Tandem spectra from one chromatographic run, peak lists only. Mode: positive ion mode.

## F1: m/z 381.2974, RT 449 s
MZ = 122.0591 I = 3
MZ = 248.1756 I = 2
MZ = 309.2351 I = 2
MZ = 319.2279 I = 5
MZ = 320.2263 I = 2
MZ = 337.2432 I = 4
MZ = 342.8847 I = 2
MZ = 379.1736 I = 3
MZ = 379.2796 I = 8
MZ = 381.2980 I = 100

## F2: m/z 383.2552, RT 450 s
MZ = 105.0757 I = 2
MZ = 322.8677 I = 2
MZ = 325.8896 I = 3
MZ = 332.1750 I = 2
MZ = 361.1676 I = 4
MZ = 379.2793 I = 3
MZ = 379.8220 I = 2
MZ = 381.2381 I = 2
MZ = 381.2957 I = 48
MZ = 383.2564 I = 100

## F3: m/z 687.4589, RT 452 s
MZ = 149.1333 I = 5
MZ = 288.9232 I = 7
MZ = 290.0305 I = 5
MZ = 319.1448 I = 5
MZ = 355.2246 I = 100
MZ = 356.2269 I = 16
MZ = 357.2408 I = 6
MZ = 359.2538 I = 12
MZ = 373.2256 I = 8
MZ = 509.5726 I = 6

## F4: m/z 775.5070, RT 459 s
MZ = 271.1668 I = 12
MZ = 272.1735 I = 10
MZ = 353.2099 I = 39
MZ = 354.2126 I = 17
MZ = 370.2015 I = 10
MZ = 381.2367 I = 10
MZ = 383.2641 I = 12
MZ = 399.2513 I = 100
MZ = 400.2540 I = 24
MZ = 415.2210 I = 12

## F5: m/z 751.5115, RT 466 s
MZ = 233.1123 I = 30
MZ = 273.1455 I = 23
MZ = 287.1584 I = 6
MZ = 289.1771 I = 12
MZ = 290.1772 I = 6
MZ = 375.2502 I = 49
MZ = 376.2542 I = 14
MZ = 381.2388 I = 10
MZ = 399.2499 I = 100
MZ = 400.2534 I = 27

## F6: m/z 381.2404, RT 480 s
MZ = 171.0346 I = 2
MZ = 219.1799 I = 2
MZ = 249.1460 I = 3
MZ = 271.2618 I = 2
MZ = 308.0016 I = 2
MZ = 316.1870 I = 2
MZ = 324.1679 I = 2
MZ = 360.2600 I = 2
MZ = 379.2880 I = 4
MZ = 381.2402 I = 100

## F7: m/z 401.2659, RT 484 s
MZ = 193.0839 I = 17
MZ = 233.1121 I = 17
MZ = 272.1745 I = 12
MZ = 273.1795 I = 32
MZ = 314.2209 I = 100
MZ = 315.2255 I = 24
MZ = 355.2238 I = 18
MZ = 383.2554 I = 36
MZ = 399.2488 I = 19
MZ = 401.2646 I = 66

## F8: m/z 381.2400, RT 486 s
MZ = 228.1050 I = 7
MZ = 232.0713 I = 12
MZ = 250.0862 I = 18
MZ = 272.0667 I = 17
MZ = 277.1768 I = 7
MZ = 293.0956 I = 6
MZ = 313.1974 I = 11
MZ = 359.1867 I = 6
MZ = 379.2818 I = 32
MZ = 381.2395 I = 100

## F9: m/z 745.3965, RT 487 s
MZ = 232.2388 I = 12
MZ = 272.0661 I = 12
MZ = 381.2386 I = 71
MZ = 382.2445 I = 17
MZ = 383.2529 I = 46
MZ = 384.1908 I = 100
MZ = 385.1946 I = 58
MZ = 385.2676 I = 74
MZ = 402.2811 I = 16
MZ = 670.7592 I = 12

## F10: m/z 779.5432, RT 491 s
MZ = 231.1359 I = 16
MZ = 272.1748 I = 16
MZ = 313.1780 I = 9
MZ = 314.1757 I = 10
MZ = 315.1895 I = 11
MZ = 401.2664 I = 100
MZ = 402.2664 I = 27
MZ = 417.2354 I = 9
MZ = 419.2570 I = 10
MZ = 779.5497 I = 9

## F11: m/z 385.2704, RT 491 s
MZ = 143.0901 I = 3
MZ = 181.1032 I = 3
MZ = 325.2101 I = 5
MZ = 330.3427 I = 3
MZ = 339.2235 I = 3
MZ = 343.2172 I = 3
MZ = 367.1872 I = 3
MZ = 382.2442 I = 3
MZ = 383.2542 I = 23
MZ = 385.2704 I = 100

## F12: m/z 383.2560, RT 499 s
MZ = 140.0803 I = 1
MZ = 149.0970 I = 1
MZ = 245.9080 I = 1
MZ = 295.7567 I = 1
MZ = 331.3162 I = 1
MZ = 340.2295 I = 1
MZ = 341.2092 I = 2
MZ = 342.2083 I = 1
MZ = 381.2383 I = 5
MZ = 383.2564 I = 100

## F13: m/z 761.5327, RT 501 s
MZ = 233.1149 I = 6
MZ = 341.2089 I = 5
MZ = 381.2378 I = 4
MZ = 382.2391 I = 2
MZ = 383.2550 I = 100
MZ = 384.2586 I = 32
MZ = 385.2643 I = 11
MZ = 401.2674 I = 8
MZ = 402.2718 I = 3

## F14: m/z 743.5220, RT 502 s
MZ = 313.1779 I = 5
MZ = 341.2097 I = 7
MZ = 360.2601 I = 9
MZ = 381.2409 I = 5
MZ = 382.2458 I = 6
MZ = 383.2535 I = 100
MZ = 384.2592 I = 35
MZ = 385.2682 I = 12
MZ = 386.2727 I = 5
MZ = 401.2638 I = 5

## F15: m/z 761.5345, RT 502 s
MZ = 233.1142 I = 7
MZ = 341.2067 I = 6
MZ = 383.2537 I = 100
MZ = 384.2561 I = 36
MZ = 385.2659 I = 15
MZ = 386.2863 I = 5
MZ = 399.2456 I = 5
MZ = 401.2676 I = 11
MZ = 402.2699 I = 10
MZ = 403.2758 I = 4

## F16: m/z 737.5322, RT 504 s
MZ = 359.2545 I = 100
MZ = 360.2574 I = 21
MZ = 361.2640 I = 6
MZ = 381.2356 I = 3
MZ = 383.2563 I = 17
MZ = 384.2594 I = 4
MZ = 399.2438 I = 2
MZ = 401.2632 I = 5
MZ = 402.2708 I = 3
MZ = 735.4879 I = 3

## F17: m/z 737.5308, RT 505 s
MZ = 272.1707 I = 4
MZ = 357.2450 I = 5
MZ = 359.2554 I = 100
MZ = 360.2602 I = 36
MZ = 361.2635 I = 6
MZ = 377.2622 I = 4
MZ = 383.2557 I = 37
MZ = 384.2578 I = 12
MZ = 401.2672 I = 11
MZ = 402.2745 I = 6

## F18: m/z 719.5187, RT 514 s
MZ = 95.0853 I = 9
MZ = 154.8477 I = 8
MZ = 288.9196 I = 8
MZ = 359.2580 I = 74
MZ = 360.2555 I = 14
MZ = 361.2607 I = 12
MZ = 383.2526 I = 100
MZ = 384.2590 I = 18
MZ = 385.2657 I = 13
MZ = 585.6493 I = 9

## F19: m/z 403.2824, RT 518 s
MZ = 193.0813 I = 37
MZ = 233.1167 I = 30
MZ = 234.1592 I = 56
MZ = 274.1901 I = 33
MZ = 315.1915 I = 33
MZ = 383.2569 I = 20
MZ = 385.2707 I = 43
MZ = 386.2722 I = 31
MZ = 401.2635 I = 44
MZ = 403.2796 I = 100

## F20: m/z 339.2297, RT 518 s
MZ = 93.0851 I = 8
MZ = 97.0608 I = 7
MZ = 112.1414 I = 7
MZ = 131.0889 I = 9
MZ = 145.0991 I = 7
MZ = 147.1158 I = 12
MZ = 179.1421 I = 10
MZ = 277.2124 I = 21
MZ = 295.2274 I = 9
MZ = 339.2282 I = 100

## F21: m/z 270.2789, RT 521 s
MZ = 97.0615 I = 8
MZ = 115.0371 I = 6
MZ = 147.1154 I = 8
MZ = 158.9738 I = 9
MZ = 207.1328 I = 6
MZ = 209.0507 I = 7
MZ = 223.1662 I = 8
MZ = 226.0956 I = 7
MZ = 255.9105 I = 8
MZ = 270.2762 I = 100

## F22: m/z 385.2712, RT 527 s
MZ = 94.8875 I = 6
MZ = 161.1016 I = 6
MZ = 172.8847 I = 5
MZ = 206.1231 I = 5
MZ = 281.1545 I = 6
MZ = 316.3704 I = 6
MZ = 343.2314 I = 5
MZ = 380.3187 I = 6
MZ = 383.2580 I = 53
MZ = 385.2701 I = 100

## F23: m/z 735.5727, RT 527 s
MZ = 158.9664 I = 4
MZ = 177.1246 I = 5
MZ = 237.1413 I = 7
MZ = 249.1471 I = 8
MZ = 250.1475 I = 4
MZ = 361.2720 I = 4
MZ = 379.2815 I = 100
MZ = 380.2833 I = 21
MZ = 383.2564 I = 22
MZ = 384.2537 I = 4

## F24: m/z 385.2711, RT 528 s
MZ = 231.7600 I = 5
MZ = 257.1570 I = 4
MZ = 291.2417 I = 4
MZ = 341.2048 I = 5
MZ = 342.2068 I = 5
MZ = 343.2275 I = 7
MZ = 368.8664 I = 5
MZ = 383.2542 I = 28
MZ = 383.3049 I = 4
MZ = 385.2710 I = 100

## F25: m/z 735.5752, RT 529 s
MZ = 124.0513 I = 3
MZ = 249.1459 I = 61
MZ = 250.1476 I = 10
MZ = 361.2644 I = 3
MZ = 379.2810 I = 100
MZ = 380.2825 I = 28
MZ = 381.2881 I = 5
MZ = 383.2537 I = 19
MZ = 384.2631 I = 4
MZ = 385.2718 I = 4

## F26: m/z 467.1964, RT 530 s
MZ = 204.9475 I = 24
MZ = 242.2821 I = 29
MZ = 378.2045 I = 20
MZ = 385.2720 I = 100
MZ = 386.2726 I = 33
MZ = 388.9139 I = 17
MZ = 401.2646 I = 20
MZ = 460.1618 I = 18
MZ = 465.1863 I = 29
MZ = 467.1906 I = 47

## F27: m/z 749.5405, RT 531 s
MZ = 162.9866 I = 9
MZ = 249.1499 I = 10
MZ = 339.2826 I = 9
MZ = 384.2584 I = 11
MZ = 385.2724 I = 100
MZ = 386.2753 I = 56
MZ = 387.2816 I = 15
MZ = 395.2667 I = 10
MZ = 433.1625 I = 15
MZ = 575.7935 I = 10

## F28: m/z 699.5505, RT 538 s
MZ = 226.9500 I = 12
MZ = 291.1737 I = 5
MZ = 342.1552 I = 6
MZ = 361.2702 I = 100
MZ = 362.0973 I = 6
MZ = 362.2758 I = 14
MZ = 362.3397 I = 6
MZ = 363.2792 I = 11
MZ = 430.9001 I = 9
MZ = 430.9141 I = 5

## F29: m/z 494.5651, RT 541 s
MZ = 135.0615 I = 5
MZ = 159.0496 I = 5
MZ = 241.0726 I = 4
MZ = 243.1445 I = 5
MZ = 288.9214 I = 9
MZ = 299.6823 I = 7
MZ = 323.2046 I = 5
MZ = 423.3463 I = 11
MZ = 463.3102 I = 7
MZ = 494.5647 I = 100

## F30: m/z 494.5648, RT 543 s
MZ = 105.0635 I = 8
MZ = 224.9110 I = 8
MZ = 226.9513 I = 14
MZ = 227.2285 I = 9
MZ = 242.2828 I = 9
MZ = 259.1623 I = 9
MZ = 288.9200 I = 11
MZ = 362.2795 I = 12
MZ = 381.2920 I = 17
MZ = 494.5644 I = 100

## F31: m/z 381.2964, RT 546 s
MZ = 137.1323 I = 21
MZ = 158.9579 I = 27
MZ = 196.0758 I = 23
MZ = 196.1232 I = 20
MZ = 243.9386 I = 24
MZ = 249.1465 I = 89
MZ = 277.2169 I = 20
MZ = 344.3163 I = 23
MZ = 379.2814 I = 51
MZ = 381.2968 I = 100

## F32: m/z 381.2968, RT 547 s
MZ = 137.0580 I = 21
MZ = 156.0417 I = 21
MZ = 195.0296 I = 22
MZ = 207.0015 I = 20
MZ = 249.1469 I = 100
MZ = 250.1559 I = 21
MZ = 343.2134 I = 21
MZ = 378.7643 I = 21
MZ = 379.2794 I = 22
MZ = 381.2956 I = 74

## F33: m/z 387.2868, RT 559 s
MZ = 296.6980 I = 7
MZ = 315.1617 I = 13
MZ = 341.2389 I = 7
MZ = 374.0638 I = 6
MZ = 376.0142 I = 8
MZ = 376.1876 I = 10
MZ = 381.7206 I = 7
MZ = 385.2360 I = 33
MZ = 385.2704 I = 33
MZ = 387.2845 I = 100

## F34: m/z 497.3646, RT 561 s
MZ = 226.9513 I = 22
MZ = 315.1617 I = 100
MZ = 316.1662 I = 19
MZ = 317.2106 I = 29
MZ = 333.1729 I = 18
MZ = 338.2339 I = 48
MZ = 338.7361 I = 39
MZ = 347.2388 I = 44
MZ = 494.5620 I = 78
MZ = 495.5680 I = 76

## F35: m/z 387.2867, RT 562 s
MZ = 133.0997 I = 7
MZ = 179.1768 I = 7
MZ = 183.1065 I = 8
MZ = 228.1169 I = 8
MZ = 251.8793 I = 8
MZ = 309.0700 I = 9
MZ = 333.1399 I = 7
MZ = 385.2346 I = 34
MZ = 385.2661 I = 22
MZ = 387.2850 I = 100

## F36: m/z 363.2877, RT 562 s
MZ = 119.0787 I = 5
MZ = 131.0798 I = 5
MZ = 158.9623 I = 12
MZ = 177.1511 I = 6
MZ = 226.9476 I = 18
MZ = 263.1371 I = 6
MZ = 287.3111 I = 5
MZ = 322.2379 I = 6
MZ = 361.2713 I = 35
MZ = 363.2856 I = 100

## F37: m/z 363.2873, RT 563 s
MZ = 149.0215 I = 3
MZ = 158.9647 I = 10
MZ = 163.1345 I = 3
MZ = 184.1755 I = 3
MZ = 226.9522 I = 14
MZ = 305.2390 I = 4
MZ = 317.1684 I = 3
MZ = 320.2241 I = 4
MZ = 361.2730 I = 19
MZ = 363.2895 I = 100

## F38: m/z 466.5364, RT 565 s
MZ = 226.9476 I = 3
MZ = 272.9523 I = 3
MZ = 315.1628 I = 5
MZ = 365.2102 I = 3
MZ = 404.1725 I = 3
MZ = 437.3413 I = 3
MZ = 463.2856 I = 3
MZ = 464.1240 I = 3
MZ = 464.1841 I = 3
MZ = 466.5348 I = 100

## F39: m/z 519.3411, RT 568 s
MZ = 93.0660 I = 82
MZ = 133.0448 I = 100
MZ = 270.3093 I = 94
MZ = 318.1569 I = 69
MZ = 336.9255 I = 74
MZ = 337.2398 I = 84
MZ = 338.2310 I = 85
MZ = 347.2399 I = 71
MZ = 359.7568 I = 76
MZ = 360.2666 I = 84

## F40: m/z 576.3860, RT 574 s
MZ = 341.2236 I = 9
MZ = 358.3089 I = 9
MZ = 385.3657 I = 9
MZ = 408.2155 I = 9
MZ = 437.3701 I = 9
MZ = 441.8729 I = 9
MZ = 466.2142 I = 9
MZ = 565.4055 I = 10
MZ = 573.3932 I = 16
MZ = 576.3882 I = 100

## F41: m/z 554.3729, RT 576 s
MZ = 210.1080 I = 8
MZ = 233.1100 I = 7
MZ = 334.4127 I = 8
MZ = 422.8990 I = 8
MZ = 428.7625 I = 8
MZ = 429.8017 I = 8
MZ = 543.3762 I = 10
MZ = 551.3757 I = 10
MZ = 552.3901 I = 17
MZ = 554.3712 I = 100

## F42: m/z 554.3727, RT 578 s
MZ = 226.9493 I = 9
MZ = 234.1138 I = 7
MZ = 281.9085 I = 6
MZ = 287.1390 I = 6
MZ = 351.2415 I = 6
MZ = 390.8266 I = 6
MZ = 398.1993 I = 7
MZ = 551.8843 I = 6
MZ = 552.3969 I = 13
MZ = 554.3676 I = 100

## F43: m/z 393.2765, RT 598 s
MZ = 167.0361 I = 7
MZ = 186.8912 I = 8
MZ = 193.0607 I = 7
MZ = 215.1229 I = 8
MZ = 343.2163 I = 7
MZ = 349.1896 I = 8
MZ = 349.2640 I = 7
MZ = 350.8243 I = 8
MZ = 391.2393 I = 10
MZ = 393.2746 I = 100

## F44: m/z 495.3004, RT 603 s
MZ = 226.9488 I = 8
MZ = 227.9492 I = 3
MZ = 288.9180 I = 3
MZ = 362.9310 I = 5
MZ = 409.1709 I = 3
MZ = 413.2616 I = 8
MZ = 414.2674 I = 9
MZ = 492.5454 I = 5
MZ = 493.5461 I = 6
MZ = 495.2977 I = 100

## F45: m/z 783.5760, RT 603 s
MZ = 243.9409 I = 3
MZ = 301.1384 I = 7
MZ = 393.2948 I = 100
MZ = 394.2960 I = 20
MZ = 395.3002 I = 7
MZ = 396.2969 I = 5
MZ = 413.2634 I = 64
MZ = 414.2656 I = 10
MZ = 780.5093 I = 3
MZ = 783.5648 I = 3

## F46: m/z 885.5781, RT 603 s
MZ = 171.0020 I = 7
MZ = 226.9498 I = 15
MZ = 413.2646 I = 48
MZ = 414.2649 I = 17
MZ = 494.5639 I = 38
MZ = 495.2943 I = 100
MZ = 495.5634 I = 17
MZ = 496.2947 I = 27
MZ = 497.3046 I = 14
MZ = 498.3032 I = 8

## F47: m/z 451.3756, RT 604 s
MZ = 196.0921 I = 4
MZ = 201.0845 I = 3
MZ = 256.2477 I = 3
MZ = 301.1412 I = 4
MZ = 339.1645 I = 4
MZ = 367.1819 I = 3
MZ = 413.2634 I = 100
MZ = 414.2698 I = 8
MZ = 431.2661 I = 6
MZ = 451.3705 I = 28

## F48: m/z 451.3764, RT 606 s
MZ = 142.9305 I = 7
MZ = 191.1764 I = 8
MZ = 226.9552 I = 7
MZ = 228.2319 I = 8
MZ = 367.2662 I = 7
MZ = 369.2484 I = 8
MZ = 402.8561 I = 7
MZ = 413.2642 I = 100
MZ = 414.2738 I = 10
MZ = 451.3728 I = 48

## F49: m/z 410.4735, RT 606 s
MZ = 109.1000 I = 16
MZ = 127.1123 I = 17
MZ = 158.9612 I = 15
MZ = 268.2925 I = 17
MZ = 284.1724 I = 14
MZ = 301.1374 I = 51
MZ = 302.1386 I = 16
MZ = 343.2604 I = 20
MZ = 343.8101 I = 15
MZ = 410.4692 I = 100

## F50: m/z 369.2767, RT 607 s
MZ = 164.1574 I = 3
MZ = 200.0166 I = 3
MZ = 207.1501 I = 3
MZ = 253.8769 I = 3
MZ = 268.2569 I = 3
MZ = 292.2753 I = 3
MZ = 324.3212 I = 3
MZ = 340.9011 I = 3
MZ = 367.2646 I = 12
MZ = 369.2759 I = 100

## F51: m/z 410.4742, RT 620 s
MZ = 140.0677 I = 21
MZ = 181.0382 I = 20
MZ = 215.0639 I = 33
MZ = 237.0951 I = 20
MZ = 301.1427 I = 20
MZ = 342.8061 I = 22
MZ = 364.7863 I = 21
MZ = 367.1609 I = 24
MZ = 406.8276 I = 22
MZ = 410.4686 I = 100

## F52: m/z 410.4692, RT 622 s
MZ = 110.9957 I = 23
MZ = 137.0738 I = 27
MZ = 147.0089 I = 23
MZ = 255.2514 I = 28
MZ = 301.1447 I = 26
MZ = 323.2211 I = 32
MZ = 343.2269 I = 26
MZ = 349.3528 I = 25
MZ = 387.2699 I = 28
MZ = 410.4674 I = 100

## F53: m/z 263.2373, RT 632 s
MZ = 152.0396 I = 18
MZ = 163.1567 I = 18
MZ = 169.1625 I = 21
MZ = 175.1516 I = 18
MZ = 191.1710 I = 24
MZ = 238.1605 I = 20
MZ = 242.8725 I = 19
MZ = 243.0104 I = 19
MZ = 261.1316 I = 100
MZ = 263.2385 I = 43

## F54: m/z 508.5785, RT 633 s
MZ = 213.0989 I = 9
MZ = 226.9474 I = 12
MZ = 256.2980 I = 13
MZ = 268.2927 I = 9
MZ = 285.7617 I = 9
MZ = 319.0557 I = 10
MZ = 371.1583 I = 12
MZ = 378.3569 I = 10
MZ = 389.8638 I = 9
MZ = 508.5768 I = 100

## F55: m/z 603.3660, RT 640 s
MZ = 158.9617 I = 6
MZ = 226.9503 I = 12
MZ = 289.1767 I = 9
MZ = 290.1767 I = 12
MZ = 352.8250 I = 6
MZ = 359.2570 I = 6
MZ = 362.9153 I = 10
MZ = 559.4366 I = 15
MZ = 560.4244 I = 6
MZ = 603.3646 I = 100

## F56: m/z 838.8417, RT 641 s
MZ = 158.9660 I = 14
MZ = 226.9523 I = 100
MZ = 345.0188 I = 12
MZ = 362.9269 I = 12
MZ = 430.9127 I = 11
MZ = 566.8921 I = 21
MZ = 566.9468 I = 11
MZ = 634.8726 I = 24
MZ = 702.8588 I = 16
MZ = 770.8567 I = 11

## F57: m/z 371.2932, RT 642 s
MZ = 96.1090 I = 3
MZ = 158.9641 I = 4
MZ = 187.9079 I = 3
MZ = 226.9466 I = 7
MZ = 268.2573 I = 4
MZ = 280.2544 I = 3
MZ = 368.4213 I = 11
MZ = 369.2756 I = 18
MZ = 369.4292 I = 6
MZ = 371.2913 I = 100

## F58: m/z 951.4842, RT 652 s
MZ = 611.1611 I = 59
MZ = 612.1633 I = 33
MZ = 613.1651 I = 47
MZ = 614.1646 I = 31
MZ = 670.1750 I = 46
MZ = 671.1835 I = 76
MZ = 672.1852 I = 69
MZ = 673.1846 I = 100
MZ = 949.4868 I = 70
MZ = 951.4828 I = 90

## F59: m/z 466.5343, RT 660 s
MZ = 135.0585 I = 3
MZ = 158.9639 I = 4
MZ = 240.2841 I = 4
MZ = 242.2895 I = 3
MZ = 280.3000 I = 4
MZ = 286.0271 I = 3
MZ = 301.1643 I = 4
MZ = 425.3483 I = 4
MZ = 464.3239 I = 3
MZ = 466.5324 I = 100

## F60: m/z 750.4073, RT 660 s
MZ = 226.9509 I = 17
MZ = 653.3140 I = 9
MZ = 664.4587 I = 6
MZ = 693.3419 I = 16
MZ = 709.3785 I = 100
MZ = 709.4864 I = 7
MZ = 710.3825 I = 64
MZ = 711.3764 I = 47
MZ = 712.3807 I = 30
MZ = 747.8395 I = 7

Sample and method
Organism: Cyanobacteria
Instrument: maXis
Preparation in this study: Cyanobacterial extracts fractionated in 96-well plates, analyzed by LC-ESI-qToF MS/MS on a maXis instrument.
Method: LC-ESI-qToF MS/MS, maXis
Title: Cyanobacteria
